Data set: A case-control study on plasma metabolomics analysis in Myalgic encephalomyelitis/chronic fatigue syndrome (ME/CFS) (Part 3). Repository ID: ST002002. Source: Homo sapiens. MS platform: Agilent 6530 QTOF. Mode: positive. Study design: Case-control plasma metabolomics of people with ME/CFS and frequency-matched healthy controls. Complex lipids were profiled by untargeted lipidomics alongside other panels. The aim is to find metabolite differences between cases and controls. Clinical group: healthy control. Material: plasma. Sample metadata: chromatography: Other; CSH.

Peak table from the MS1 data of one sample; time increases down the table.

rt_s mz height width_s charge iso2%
186 338.094 3.9e3 4 - -
186 165.114 3.6e3 7 - -
186 348.307 2.8e3 2 - -
186 392.293 5.4e3 3 - -
187 535.910 8.8e3 21 - -
187 557.411 8.8e3 2 - -
187 206.092 3.2e3 7 - -
187 1096.787 2.9e3 2 - -
187 535.399 7.0e3 3 - -
187 1052.765 4.1e3 2 - -
188 548.925 6.6e3 42 - -
188 1008.733 4.0e3 2 1 -
188 308.207 2.9e3 11 - -
188 803.610 2.8e3 2 1 -
189 371.317 7.7e3 4 1 -
189 920.684 6.5e3 3 1 -
189 614.905 6.3e3 3 - -
189 270.023 5.7e3 4 1 -
189 491.376 5.4e3 3 2 -
189 964.714 4.8e3 2 1 -
189 228.107 3.8e3 12 - -
189 597.163 3.8e3 3 - -
189 521.891 3.3e3 6 - -
189 384.320 2.7e3 6 - -
189 479.250 9.9e3 3 - -
189 631.931 6.6e3 3 1 -
189 140.072 5.6e3 5 - -
189 228.105 5.3e3 21 - -
189 481.251 5.1e3 3 - -
189 270.021 4.8e3 4 - -
189 165.112 4.5e3 14 - -
189 242.122 4.2e3 8 - -
189 590.868 3.9e3 3 - -
189 237.175 3.1e3 3 - -
189 537.208 3.0e3 2 - -
189 875.178 3.0e3 3 - -
189 595.170 2.9e3 5 - -
189 733.114 2.9e3 3 - -
189 261.146 2.4e3 3 - -
190 819.593 1.0e4 3 1 -
